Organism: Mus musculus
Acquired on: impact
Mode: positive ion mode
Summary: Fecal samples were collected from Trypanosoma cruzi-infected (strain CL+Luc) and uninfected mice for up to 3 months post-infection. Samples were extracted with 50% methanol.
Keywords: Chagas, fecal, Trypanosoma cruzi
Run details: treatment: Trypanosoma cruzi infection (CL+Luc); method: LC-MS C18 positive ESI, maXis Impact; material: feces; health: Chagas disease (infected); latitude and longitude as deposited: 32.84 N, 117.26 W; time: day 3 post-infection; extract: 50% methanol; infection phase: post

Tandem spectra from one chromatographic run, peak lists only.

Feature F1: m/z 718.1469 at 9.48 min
87.0482 (68)
99.0855 (77)
115.0809 (48)
117.0952 (147)
133.0904 (82)
144.0818 (47)
157.1260 (86)
175.1372 (124)
186.1282 (49)
233.1790 (56)
331.2115 (51)
389.2520 (106)
426.2534 (48)
447.2938 (113)
448.3020 (48)
455.2785 (65)
484.2973 (46)
505.3369 (115)
513.3169 (66)
542.3440 (56)
563.3800 (130)
621.4228 (104)
622.4260 (49)
679.4581 (95)
713.4266 (75)
714.4470 (45)
716.4607 (46)
718.1463 (1000)

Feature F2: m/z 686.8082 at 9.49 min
87.0487 (246)
89.0638 (415)
99.0856 (340)
115.0795 (354)
117.0954 (1000)
133.0894 (606)
157.1266 (359)
175.1363 (532)
177.1163 (257)
233.1786 (368)
313.1998 (223)
389.2523 (370)
393.2147 (285)
405.2498 (246)
447.2951 (629)
498.3136 (258)
505.3335 (589)
535.3511 (236)
563.3757 (354)
567.3334 (237)
621.4175 (344)
651.4308 (236)
679.4614 (291)
683.1123 (284)
683.4475 (960)
683.7853 (862)
684.1207 (398)
684.4493 (276)

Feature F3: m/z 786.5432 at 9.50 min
99.0842 (24)
115.0799 (18)
117.0950 (69)
157.1084 (27)
157.1248 (29)
175.1365 (48)
186.1283 (39)
215.1493 (22)
233.1794 (29)
313.2016 (21)
331.2124 (26)
389.2546 (65)
390.2594 (16)
447.2941 (77)
448.3002 (21)
505.3379 (78)
506.3412 (19)
563.3776 (71)
564.3817 (19)
621.4210 (62)
622.4247 (21)
679.4631 (49)
680.4653 (19)
737.5027 (45)
738.5065 (19)
766.5119 (18)
766.8420 (15)
786.5428 (1000)

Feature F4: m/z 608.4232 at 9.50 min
87.0479 (240)
117.0958 (1000)
133.0902 (196)
157.1264 (268)
175.1369 (494)
186.1286 (203)
233.1786 (206)
313.2021 (332)
331.2097 (339)
333.1909 (263)
371.2458 (220)
389.2525 (773)
391.2307 (416)
410.2610 (205)
439.2805 (310)
447.2952 (958)
448.2994 (204)
449.2757 (435)
468.3042 (314)
505.3360 (738)
507.3139 (209)
563.3776 (473)
564.3854 (197)
565.3595 (445)
605.0649 (978)
605.4005 (705)
605.7389 (357)
606.0732 (268)

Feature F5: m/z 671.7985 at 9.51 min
87.0491 (207)
89.0650 (234)
99.0854 (236)
115.0797 (211)
117.0951 (518)
133.0908 (316)
157.1261 (359)
175.1371 (536)
177.1163 (226)
233.1782 (341)
349.1890 (185)
389.2534 (274)
419.2605 (180)
446.2872 (175)
447.2945 (446)
477.3010 (249)
505.3321 (369)
535.3456 (176)
549.3683 (168)
563.3743 (257)
579.3714 (184)
621.4202 (298)
668.4395 (335)
668.7745 (1000)
669.1105 (897)
669.4438 (976)
669.7821 (316)
669.9376 (313)

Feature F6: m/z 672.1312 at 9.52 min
87.0481 (226)
89.0633 (333)
99.0836 (367)
115.0809 (394)
117.0949 (901)
133.0882 (484)
157.1260 (353)
175.1359 (680)
177.1165 (267)
233.1783 (380)
313.2022 (325)
331.2086 (316)
389.2539 (567)
419.2588 (269)
447.2919 (569)
463.2868 (227)
477.3049 (249)
505.3336 (510)
563.3732 (513)
593.3890 (226)
621.4181 (361)
639.3986 (285)
668.4324 (314)
668.7741 (948)
669.1107 (1000)
669.4406 (815)
669.7838 (443)
669.9363 (316)

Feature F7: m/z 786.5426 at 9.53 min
99.0846 (20)
115.0797 (15)
117.0950 (62)
157.1081 (36)
157.1246 (27)
175.1361 (53)
186.1276 (37)
215.1489 (21)
233.1785 (30)
244.1691 (16)
313.2015 (21)
331.2133 (29)
371.2429 (15)
389.2530 (65)
447.2951 (85)
448.2985 (19)
505.3360 (71)
506.3405 (24)
563.3779 (72)
564.3833 (20)
621.4197 (70)
622.4219 (21)
679.4614 (60)
680.4648 (18)
737.5019 (48)
738.5058 (17)
766.5103 (18)
786.5416 (1000)

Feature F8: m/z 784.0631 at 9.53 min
99.0845 (121)
115.0792 (113)
117.0952 (367)
157.1084 (190)
157.1255 (170)
175.1367 (300)
186.1274 (166)
215.1485 (109)
233.1775 (194)
313.2025 (99)
331.2104 (85)
389.2527 (292)
390.2556 (87)
447.2938 (368)
505.3342 (391)
506.3407 (104)
563.3774 (328)
564.3808 (99)
621.4203 (279)
622.4195 (88)
679.4609 (236)
737.5013 (196)
738.5063 (95)
780.8489 (897)
781.1835 (1000)
781.5192 (744)
781.8518 (341)
782.1857 (158)

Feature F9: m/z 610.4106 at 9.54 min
87.0485 (26)
99.0849 (31)
115.0802 (27)
117.0941 (65)
175.1366 (76)
233.1799 (42)
313.1992 (28)
331.2137 (45)
333.1903 (34)
371.2441 (31)
380.2497 (29)
389.2537 (99)
390.2569 (33)
391.2315 (45)
409.2692 (33)
410.2616 (38)
438.2919 (32)
439.2792 (30)
447.2944 (112)
448.2985 (29)
449.2758 (44)
497.3182 (36)
505.3346 (75)
506.3365 (33)
507.3163 (30)
563.3743 (49)
565.3502 (29)
610.4093 (1000)

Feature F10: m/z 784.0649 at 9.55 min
99.0852 (120)
115.0786 (134)
117.0947 (332)
157.1077 (148)
157.1249 (109)
175.1364 (262)
186.1278 (190)
215.1500 (76)
233.1774 (183)
291.2198 (87)
331.2116 (108)
389.2544 (304)
447.2928 (381)
448.2981 (101)
505.3353 (321)
506.3407 (97)
563.3766 (320)
564.3787 (86)
621.4170 (280)
622.4247 (106)
679.4606 (237)
680.4617 (84)
737.5005 (209)
780.8485 (910)
781.1826 (1000)
781.5165 (741)
781.8489 (359)
782.1874 (229)

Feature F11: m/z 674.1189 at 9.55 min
89.0644 (44)
99.0846 (49)
117.0954 (149)
133.0888 (53)
144.0809 (46)
157.1085 (36)
157.1245 (51)
175.1369 (79)
177.1172 (40)
233.1767 (45)
313.2009 (43)
331.2103 (45)
349.1849 (67)
371.2402 (43)
389.2509 (100)
390.2555 (36)
409.2702 (40)
418.2570 (38)
447.2916 (162)
448.2938 (53)
465.2701 (35)
476.3000 (52)
505.3322 (125)
534.3369 (39)
563.3732 (110)
621.4177 (108)
639.3941 (41)
674.1174 (1000)

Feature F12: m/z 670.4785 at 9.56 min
89.0637 (106)
99.0844 (157)
115.0793 (149)
117.0954 (377)
133.0896 (151)
157.1257 (148)
175.1373 (284)
177.1155 (99)
233.1781 (123)
331.2078 (113)
371.2424 (131)
389.2516 (252)
407.2271 (104)
418.2560 (114)
447.2910 (460)
465.2722 (101)
476.2969 (124)
505.3336 (362)
523.3123 (103)
563.3763 (278)
581.3534 (154)
621.4166 (225)
639.3946 (140)
644.7694 (104)
667.4150 (148)
668.1043 (848)
668.4380 (1000)
668.7736 (718)

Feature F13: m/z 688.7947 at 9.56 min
87.0498 (41)
99.0840 (62)
115.0791 (43)
117.0953 (140)
133.0901 (73)
144.0816 (43)
157.1258 (48)
175.1360 (85)
177.1180 (50)
233.1797 (67)
313.2035 (52)
382.2267 (61)
389.2531 (137)
393.2135 (88)
440.2723 (60)
447.2923 (165)
469.2889 (52)
498.3106 (48)
505.3351 (140)
527.3306 (52)
556.3553 (52)
563.3763 (105)
564.3839 (45)
621.4197 (121)
625.3815 (48)
679.4569 (95)
683.4237 (76)
688.7930 (1000)

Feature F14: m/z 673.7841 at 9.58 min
89.0633 (29)
99.0853 (33)
117.0946 (92)
133.0893 (40)
175.1372 (59)
186.1257 (25)
233.1789 (36)
313.2015 (42)
331.2046 (32)
349.1869 (48)
371.2424 (28)
389.2522 (96)
407.2269 (37)
418.2591 (35)
447.2891 (109)
448.2970 (28)
476.2993 (38)
505.3320 (92)
523.3080 (30)
534.3344 (30)
563.3732 (97)
564.3770 (26)
581.3513 (35)
621.4137 (73)
622.4184 (27)
639.3936 (44)
673.7820 (1000)

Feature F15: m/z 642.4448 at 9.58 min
87.0477 (127)
99.0844 (165)
117.0949 (357)
133.0903 (263)
157.1255 (190)
175.1361 (219)
177.1169 (126)
233.1780 (178)
313.1996 (140)
389.2536 (308)
405.2459 (119)
435.2572 (150)
447.2924 (294)
477.3021 (118)
505.3367 (242)
563.3773 (210)
607.4041 (117)
609.3849 (186)
621.4174 (153)
638.9125 (186)
639.0878 (156)
639.1654 (305)
639.4209 (1000)
639.6703 (154)
639.7613 (510)
640.0918 (261)
640.4132 (269)
640.9175 (155)

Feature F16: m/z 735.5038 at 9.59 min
87.0478 (240)
89.0648 (253)
99.0846 (310)
115.0796 (245)
117.0948 (836)
133.0895 (463)
157.1261 (304)
175.1366 (616)
177.1155 (272)
233.1782 (189)
389.2501 (174)
419.2610 (204)
447.2872 (181)
477.3032 (172)
505.3288 (203)
549.3527 (159)
563.3687 (246)
579.3721 (158)
607.3970 (177)
637.4123 (169)
651.4233 (200)
679.4550 (184)
731.8110 (551)
732.1485 (1000)
732.4849 (962)
732.8187 (639)
733.1490 (302)
733.8030 (180)

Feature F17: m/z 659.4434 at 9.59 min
99.0846 (47)
117.0949 (139)
133.0894 (56)
157.1260 (45)
175.1359 (90)
233.1780 (55)
305.1593 (45)
313.2026 (62)
331.2129 (47)
363.2012 (68)
367.2202 (39)
380.2466 (53)
389.2526 (156)
396.2434 (59)
421.2419 (40)
425.2640 (56)
447.2949 (158)
454.2829 (87)
483.3057 (56)
483.8067 (39)
505.3340 (135)
506.3373 (42)
512.3259 (71)
541.3442 (58)
563.3777 (111)
621.4182 (113)
653.4074 (63)
659.4409 (1000)

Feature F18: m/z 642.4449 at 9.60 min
87.0472 (235)
89.0634 (252)
99.0844 (252)
115.0795 (246)
117.0949 (955)
133.0897 (369)
157.1259 (304)
175.1361 (454)
233.1772 (323)
377.2167 (274)
389.2537 (519)
403.2512 (229)
435.2589 (234)
447.2932 (689)
448.2947 (240)
461.2878 (244)
505.3351 (543)
519.3364 (236)
563.3762 (498)
609.3810 (267)
621.4178 (400)
639.0865 (254)
639.1641 (362)
639.4217 (1000)
639.6705 (288)
639.7565 (545)
640.0933 (345)
640.4145 (406)

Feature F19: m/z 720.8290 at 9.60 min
87.0476 (330)
99.0848 (240)
115.0783 (214)
117.0952 (561)
133.0894 (321)
157.1259 (273)
175.1362 (458)
177.1163 (221)
233.1784 (195)
377.2211 (145)
405.2460 (138)
419.2615 (144)
435.2573 (135)
447.2837 (151)
449.2758 (147)
463.2873 (141)
505.3311 (147)
579.3699 (147)
651.4243 (142)
681.4418 (170)
695.4564 (146)
709.4671 (141)
717.1360 (149)
717.4723 (689)
717.8079 (1000)
718.1406 (568)
718.4701 (276)
718.8160 (137)

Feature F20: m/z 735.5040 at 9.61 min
87.0474 (185)
89.0641 (149)
99.0849 (182)
115.0794 (205)
117.0942 (541)
133.0899 (284)
157.1261 (247)
166.0938 (122)
175.1367 (397)
177.1143 (140)
233.1796 (205)
389.2511 (209)
433.2737 (119)
447.2925 (270)
491.3183 (159)
505.3325 (210)
549.3577 (137)
563.3734 (224)
607.3989 (129)
621.4185 (158)
679.4572 (132)
697.4309 (106)
725.4658 (119)
731.8132 (576)
732.1473 (1000)
732.4810 (618)
732.8140 (347)
733.1531 (170)

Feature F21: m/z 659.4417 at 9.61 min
117.0945 (126)
133.0902 (56)
157.1255 (51)
175.1361 (88)
233.1779 (48)
305.1586 (42)
313.1992 (55)
331.2114 (43)
363.2027 (56)
389.2529 (124)
396.2410 (57)
421.2453 (43)
425.2646 (80)
447.2932 (155)
454.2827 (55)
454.7860 (42)
483.3058 (57)
503.3198 (41)
505.3356 (124)
506.3399 (49)
512.3256 (59)
537.3199 (42)
541.3481 (60)
563.3757 (89)
595.3695 (51)
621.4196 (111)
653.4063 (63)
659.4423 (1000)

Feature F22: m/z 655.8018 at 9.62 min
115.0791 (85)
117.0953 (255)
133.0898 (76)
157.1244 (99)
175.1373 (181)
233.1781 (79)
313.2015 (97)
331.2095 (86)
363.1996 (75)
371.2421 (82)
389.2518 (224)
421.2452 (75)
425.2631 (73)
447.2936 (274)
454.2824 (82)
483.3068 (86)
505.3356 (201)
512.3281 (74)
537.3251 (91)
541.3470 (73)
563.3770 (156)
595.3694 (103)
621.4171 (136)
629.7571 (97)
630.0963 (77)
653.4255 (949)
653.7644 (1000)
654.0987 (684)

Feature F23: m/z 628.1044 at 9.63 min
87.0492 (382)
115.0793 (410)
117.0955 (869)
175.1364 (528)
177.1162 (354)
233.1774 (275)
313.2022 (376)
331.2119 (386)
333.1901 (335)
375.2369 (281)
389.2534 (743)
391.2314 (410)
410.2590 (284)
439.2791 (318)
447.2929 (1000)
448.3009 (289)
449.2783 (305)
491.3248 (276)
505.3383 (657)
507.3157 (394)
563.3763 (707)
565.3582 (405)
621.4186 (493)
623.4006 (520)
624.7529 (585)
625.0837 (987)
625.4169 (611)
625.7538 (272)

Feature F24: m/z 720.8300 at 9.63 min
87.0485 (387)
89.0646 (180)
99.0844 (382)
115.0790 (193)
117.0954 (844)
133.0896 (479)
144.0808 (156)
157.1254 (336)
175.1361 (500)
177.1160 (247)
233.1780 (280)
389.2496 (276)
417.2679 (147)
447.2924 (331)
491.3112 (175)
505.3332 (238)
549.3530 (231)
563.3727 (237)
607.4005 (207)
611.3612 (152)
621.4204 (182)
665.4460 (163)
679.4616 (199)
717.1376 (540)
717.4751 (1000)
717.8095 (808)
718.1447 (495)
718.4786 (256)

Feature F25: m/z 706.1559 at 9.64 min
87.0475 (131)
89.0635 (183)
99.0845 (203)
115.0793 (152)
117.0949 (473)
133.0897 (297)
157.1264 (260)
175.1372 (382)
177.1170 (217)
233.1773 (183)
361.2227 (134)
405.2492 (141)
419.2637 (149)
447.2888 (209)
477.3065 (140)
505.3305 (176)
593.3880 (141)
609.3825 (146)
621.4200 (123)
651.4325 (204)
667.4302 (128)
681.4422 (146)
695.4583 (162)
702.7990 (928)
703.1335 (1000)
703.4680 (635)
703.8057 (351)
704.1331 (171)

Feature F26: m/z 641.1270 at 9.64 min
89.0642 (97)
117.0951 (240)
133.0893 (110)
175.1361 (220)
233.1783 (114)
313.2014 (122)
319.1758 (96)
331.2127 (106)
377.2193 (96)
389.2543 (252)
403.2531 (145)
432.2701 (119)
435.2560 (125)
447.2961 (371)
461.2939 (105)
490.3117 (118)
493.3001 (122)
505.3356 (243)
519.3353 (100)
551.3431 (116)
563.3771 (215)
609.3841 (154)
621.4185 (208)
638.7540 (858)
638.9176 (149)
639.0881 (1000)
639.1682 (145)
639.4219 (698)

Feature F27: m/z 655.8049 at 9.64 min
87.0489 (46)
115.0801 (43)
117.0950 (112)
133.0905 (54)
157.1270 (41)
175.1358 (118)
233.1789 (48)
305.1624 (39)
313.2034 (42)
363.2025 (62)
389.2512 (144)
425.2679 (57)
447.2959 (154)
454.2877 (47)
479.2854 (40)
483.3079 (39)
505.3375 (116)
506.3422 (40)
512.3281 (41)
537.3275 (64)
563.3762 (97)
595.3682 (54)
621.4232 (90)
629.7604 (82)
630.0905 (72)
653.4289 (960)
653.7639 (1000)
654.0977 (599)

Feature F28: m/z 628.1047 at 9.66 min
89.0636 (343)
99.0844 (304)
115.0795 (346)
117.0953 (806)
133.0899 (318)
157.1262 (431)
175.1363 (557)
177.1163 (302)
233.1778 (314)
313.2012 (365)
331.2129 (368)
371.2431 (349)
389.2533 (967)
391.2310 (429)
410.2600 (367)
439.2816 (358)
447.2950 (1000)
448.2991 (314)
449.2743 (390)
505.3360 (916)
507.3143 (407)
563.3770 (508)
565.3546 (416)
621.4207 (533)
623.3994 (470)
624.7465 (570)
625.0828 (582)
625.4170 (323)

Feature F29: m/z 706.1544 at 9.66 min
87.0493 (197)
89.0647 (182)
99.0844 (330)
115.0779 (268)
117.0948 (730)
133.0899 (345)
157.1256 (253)
175.1372 (585)
177.1177 (200)
233.1793 (250)
389.2537 (220)
393.2108 (150)
405.2494 (151)
410.2602 (148)
433.2798 (162)
447.2924 (298)
505.3347 (274)
535.3470 (167)
549.3550 (168)
563.3725 (220)
621.4182 (245)
679.4576 (214)
683.4265 (144)
702.4636 (256)
702.7972 (768)
703.1319 (1000)
703.4691 (614)
703.8010 (264)

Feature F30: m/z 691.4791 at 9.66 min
87.0487 (162)
99.0844 (157)
117.0955 (347)
133.0895 (190)
157.1264 (167)
175.1367 (252)
177.1160 (130)
233.1771 (145)
389.2511 (189)
391.2325 (130)
432.2724 (118)
433.2821 (135)
463.2912 (129)
477.3036 (129)
505.3371 (249)
535.3433 (119)
563.3764 (144)
565.3524 (130)
579.3714 (117)
593.3875 (120)
623.3967 (118)
651.4288 (117)
681.4396 (143)
688.1241 (761)
688.4591 (1000)
688.7906 (528)
689.1236 (330)
689.4584 (201)

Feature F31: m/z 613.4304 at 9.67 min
81.0350 (253)
99.0861 (366)
115.0790 (245)
117.0953 (756)
133.0902 (311)
157.1249 (271)
175.1363 (304)
186.1287 (250)
233.1776 (297)
313.2009 (423)
347.2073 (241)
371.2459 (335)
389.2516 (686)
405.2459 (478)
417.2667 (275)
446.2882 (346)
447.2955 (1000)
463.2880 (476)
475.3093 (289)
505.3351 (883)
521.3270 (249)
563.3795 (668)
564.3781 (243)
579.3753 (352)
610.0709 (315)
610.4074 (717)
610.7430 (414)
611.3914 (394)

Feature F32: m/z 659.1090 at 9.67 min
87.0481 (34)
99.0847 (58)
115.0789 (35)
117.0950 (94)
133.0895 (45)
144.0831 (35)
157.1270 (56)
175.1369 (81)
177.1177 (39)
186.1283 (32)
233.1780 (47)
313.2018 (57)
331.2116 (49)
363.2020 (47)
380.2469 (33)
389.2515 (89)
409.2643 (36)
447.2953 (111)
454.2868 (37)
483.3062 (63)
505.3380 (89)
541.3486 (35)
563.3751 (79)
595.3674 (46)
621.4177 (65)
622.4164 (35)
653.4113 (47)
659.1078 (1000)

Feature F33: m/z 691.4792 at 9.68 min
87.0492 (257)
89.0640 (222)
99.0846 (266)
115.0786 (284)
117.0953 (726)
133.0896 (386)
157.1267 (331)
175.1370 (539)
177.1168 (248)
233.1772 (218)
349.1860 (201)
389.2516 (293)
419.2656 (250)
447.2885 (386)
505.3335 (344)
563.3773 (276)
579.3736 (197)
621.4142 (224)
651.4296 (198)
667.4232 (200)
679.4582 (184)
687.7845 (188)
688.1247 (875)
688.4595 (1000)
688.7949 (759)
689.1288 (354)
689.4509 (211)
691.4743 (214)

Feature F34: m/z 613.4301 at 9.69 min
87.0478 (250)
99.0847 (231)
117.0950 (705)
133.0900 (324)
157.1078 (217)
157.1262 (241)
175.1371 (391)
233.1783 (272)
313.2017 (244)
331.2124 (235)
347.2066 (299)
380.2490 (240)
388.2452 (287)
389.2558 (847)
405.2490 (422)
417.2661 (299)
446.2906 (330)
447.2942 (1000)
463.2905 (409)
475.3069 (359)
504.3278 (214)
505.3351 (773)
521.3320 (408)
563.3785 (512)
579.3685 (318)
610.0745 (325)
610.4097 (354)
611.3939 (276)

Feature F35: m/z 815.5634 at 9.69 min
99.0849 (17)
115.0797 (15)
117.0958 (64)
157.1074 (34)
157.1258 (28)
175.1365 (51)
186.1280 (44)
215.1489 (23)
233.1777 (30)
313.2018 (18)
331.2130 (21)
389.2536 (52)
390.2574 (14)
447.2951 (82)
448.2986 (19)
505.3372 (84)
506.3395 (26)
563.3790 (74)
564.3837 (22)
621.4202 (68)
622.4248 (23)
679.4626 (62)
680.4664 (25)
737.5030 (55)
738.5062 (19)
795.5444 (40)
796.5524 (16)
815.5635 (1000)

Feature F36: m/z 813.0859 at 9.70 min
99.0843 (346)
115.0791 (280)
117.0949 (953)
157.1079 (413)
157.1258 (440)
175.1368 (1000)
186.1277 (546)
215.1489 (282)
233.1781 (499)
313.2026 (280)
389.2550 (896)
447.2949 (937)
448.2975 (283)
505.3371 (968)
506.3386 (246)
563.3791 (926)
621.4191 (842)
622.4233 (306)
679.4625 (698)
680.4665 (340)
737.5051 (650)
738.5081 (252)
795.5468 (503)
796.5529 (244)
809.5300 (264)
809.8686 (536)
810.1993 (359)
810.5356 (270)

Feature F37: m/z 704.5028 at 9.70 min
87.0480 (118)
99.0850 (116)
115.0798 (164)
117.0951 (405)
133.0899 (178)
157.1264 (143)
175.1366 (259)
177.1176 (114)
233.1792 (111)
313.2010 (122)
389.2534 (284)
411.2482 (110)
440.2711 (141)
447.2952 (289)
469.2936 (132)
498.3094 (110)
505.3345 (327)
527.3326 (110)
563.3778 (231)
621.4216 (249)
625.3799 (109)
678.4554 (175)
678.7869 (125)
679.4633 (214)
683.4213 (140)
702.1281 (915)
702.4626 (1000)
702.7994 (800)

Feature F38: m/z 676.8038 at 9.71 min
87.0482 (228)
89.0624 (161)
99.0850 (271)
115.0787 (270)
117.0949 (498)
133.0894 (313)
157.1265 (270)
175.1376 (437)
177.1155 (197)
233.1785 (182)
389.2537 (285)
419.2625 (193)
447.2942 (359)
463.2928 (157)
491.3208 (213)
505.3367 (319)
521.3285 (155)
549.3615 (166)
563.3759 (198)
621.4222 (268)
623.4005 (172)
637.4152 (165)
651.4337 (186)
673.4507 (848)
673.7827 (1000)
674.1201 (659)
674.4515 (252)
674.7889 (153)

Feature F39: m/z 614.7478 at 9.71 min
99.0844 (30)
115.0795 (24)
117.0950 (64)
157.1264 (33)
175.1373 (40)
233.1777 (32)
313.2030 (34)
331.2138 (53)
351.2292 (24)
359.2278 (28)
380.2476 (25)
388.2442 (35)
389.2540 (92)
405.2484 (38)
417.2659 (32)
438.2919 (24)
445.2800 (25)
446.2866 (39)
447.2959 (101)
463.2885 (33)
475.3109 (24)
504.3300 (26)
505.3355 (86)
521.3305 (31)
563.3784 (55)
564.3770 (26)
579.3733 (35)
614.7479 (1000)

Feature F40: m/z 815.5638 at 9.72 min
99.0846 (20)
115.0798 (15)
117.0951 (64)
157.1078 (34)
157.1256 (24)
175.1372 (44)
186.1278 (38)
215.1498 (20)
233.1785 (30)
313.2014 (18)
331.2131 (24)
389.2534 (61)
447.2958 (86)
448.2979 (20)
503.3184 (14)
505.3369 (76)
506.3412 (21)
563.3789 (77)
564.3829 (24)
621.4197 (69)
622.4242 (26)
679.4629 (63)
680.4645 (28)
737.5043 (50)
738.5050 (23)
795.5455 (33)
796.5419 (17)
815.5637 (1000)

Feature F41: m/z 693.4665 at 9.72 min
99.0851 (59)
115.0788 (39)
117.0949 (124)
133.0903 (62)
144.0806 (38)
157.1267 (43)
175.1364 (63)
186.1277 (40)
233.1785 (41)
331.2115 (41)
349.1878 (52)
389.2507 (103)
409.2653 (38)
418.2581 (41)
447.2917 (153)
448.2936 (37)
476.2991 (47)
505.3317 (124)
506.3337 (36)
534.3400 (39)
563.3737 (113)
621.4189 (95)
622.4194 (41)
639.3958 (51)
679.4602 (74)
690.4691 (38)
690.9736 (38)
693.4651 (1000)

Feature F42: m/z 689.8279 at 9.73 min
99.0841 (139)
115.0784 (170)
117.0955 (446)
133.0899 (200)
157.1259 (180)
175.1366 (295)
233.1778 (219)
331.2084 (136)
349.1852 (211)
389.2486 (340)
407.2268 (124)
418.2555 (145)
433.2781 (113)
447.2939 (495)
476.2983 (176)
505.3359 (459)
563.3755 (397)
581.3537 (135)
621.4177 (313)
639.3937 (118)
663.7838 (151)
664.1158 (153)
679.4588 (245)
680.4658 (120)
686.7643 (114)
687.4534 (851)
687.7879 (1000)
688.1235 (897)

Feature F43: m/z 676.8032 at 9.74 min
87.0483 (303)
89.0643 (334)
99.0843 (384)
115.0797 (393)
117.0949 (1000)
133.0901 (482)
157.1258 (409)
175.1358 (692)
177.1169 (276)
233.1783 (329)
313.2008 (326)
363.2015 (314)
371.2427 (240)
389.2528 (638)
425.2657 (297)
447.2934 (898)
454.2841 (297)
483.3096 (303)
491.3179 (260)
505.3350 (569)
563.3792 (562)
595.3654 (288)
621.4200 (452)
653.4105 (379)
673.1104 (278)
673.4471 (859)
673.7809 (846)
674.1162 (559)

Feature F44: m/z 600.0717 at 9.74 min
117.0945 (43)
175.1373 (34)
233.1780 (21)
313.2000 (23)
331.2135 (15)
361.2206 (32)
371.2455 (19)
389.2538 (59)
395.2539 (27)
419.2664 (32)
424.2748 (29)
429.2822 (17)
447.2950 (64)
448.2957 (16)
453.2959 (24)
453.7955 (16)
477.3018 (32)
482.3161 (26)
482.8210 (16)
491.3181 (15)
503.3219 (16)
505.3339 (59)
511.3384 (15)
535.3433 (19)
549.3639 (17)
563.3795 (42)
593.3862 (29)
600.0717 (1000)

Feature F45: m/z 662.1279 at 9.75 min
99.0848 (245)
115.0795 (242)
117.0951 (436)
133.0897 (314)
157.1264 (304)
175.1366 (356)
177.1165 (168)
233.1781 (199)
389.2539 (367)
405.2488 (147)
419.2625 (193)
433.2813 (171)
435.2602 (146)
447.2951 (358)
461.2891 (156)
505.3333 (413)
519.3353 (145)
563.3763 (279)
593.3897 (153)
609.3810 (214)
621.4206 (253)
637.4136 (170)
651.4313 (214)
658.7709 (751)
659.1077 (1000)
659.4426 (697)
659.7769 (327)

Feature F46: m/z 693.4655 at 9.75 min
99.0847 (44)
117.0950 (109)
133.0899 (43)
175.1364 (71)
233.1778 (51)
313.2019 (49)
331.2081 (49)
349.1855 (62)
371.2425 (49)
380.2512 (48)
389.2504 (97)
409.2701 (38)
418.2560 (47)
447.2914 (156)
476.2987 (69)
505.3339 (131)
505.8206 (41)
506.3362 (42)
534.3406 (51)
563.3747 (119)
564.3785 (41)
592.3799 (40)
621.4164 (117)
622.4225 (37)
639.3928 (55)
679.4597 (64)
690.4583 (37)
693.4650 (1000)

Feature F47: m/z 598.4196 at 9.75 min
87.0478 (210)
117.0945 (487)
157.1259 (210)
175.1361 (325)
186.1294 (200)
233.1753 (253)
313.2021 (254)
331.2107 (374)
361.2206 (313)
366.2313 (252)
371.2453 (356)
389.2543 (1000)
395.2562 (258)
409.2750 (252)
419.2640 (505)
424.2745 (407)
447.2944 (992)
453.2927 (399)
477.3039 (467)
482.3172 (233)
505.3350 (891)
535.3469 (412)
549.3569 (195)
563.3784 (619)
564.3771 (217)
593.3856 (461)
595.3951 (452)
595.6404 (214)

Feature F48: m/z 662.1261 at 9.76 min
89.0641 (320)
99.0843 (415)
115.0796 (325)
117.0947 (1000)
133.0906 (336)
157.1262 (413)
175.1362 (581)
233.1788 (395)
313.1976 (263)
331.2116 (280)
389.2513 (613)
403.2515 (354)
432.2693 (407)
435.2593 (306)
447.2936 (788)
448.2949 (266)
461.2956 (343)
493.3000 (299)
505.3340 (587)
549.3600 (303)
551.3408 (264)
563.3778 (529)
609.3799 (358)
621.4183 (611)
658.7747 (750)
659.1059 (945)
659.4430 (576)
659.7729 (292)

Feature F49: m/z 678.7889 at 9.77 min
99.0850 (39)
115.0798 (38)
117.0950 (90)
133.0891 (44)
175.1364 (65)
186.1286 (38)
233.1781 (46)
313.1995 (38)
331.2113 (38)
363.1999 (45)
380.2485 (48)
389.2523 (103)
396.2445 (54)
425.2641 (44)
438.2905 (42)
447.2938 (139)
454.2869 (59)
483.3035 (62)
505.3360 (103)
506.3362 (38)
512.3264 (60)
563.3798 (93)
595.3670 (43)
621.4195 (89)
653.4108 (61)
675.4481 (83)
675.9482 (82)
678.7880 (1000)

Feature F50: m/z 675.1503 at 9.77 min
117.0948 (412)
133.0898 (154)
157.1258 (181)
175.1357 (274)
177.1165 (139)
233.1782 (177)
313.2014 (118)
363.2005 (138)
380.2481 (117)
389.2518 (296)
396.2447 (136)
409.2691 (120)
421.2425 (131)
425.2635 (122)
433.2778 (117)
447.2928 (411)
454.2852 (183)
483.3063 (152)
505.3351 (349)
512.3302 (133)
563.3770 (276)
595.3681 (128)
621.4202 (302)
649.4377 (118)
653.4094 (174)
672.7762 (935)
673.1095 (1000)
673.4446 (828)

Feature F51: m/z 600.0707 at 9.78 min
115.0786 (23)
117.0946 (36)
157.1066 (17)
175.1352 (34)
331.2121 (24)
361.2201 (34)
389.2520 (76)
395.2540 (21)
409.2678 (23)
419.2611 (39)
424.2693 (26)
433.2818 (17)
438.2970 (25)
447.2936 (90)
453.2902 (18)
453.7943 (18)
477.3020 (26)
503.3165 (17)
505.3333 (55)
511.3430 (21)
535.3463 (33)
563.3768 (55)
593.3864 (45)
600.0709 (1000)
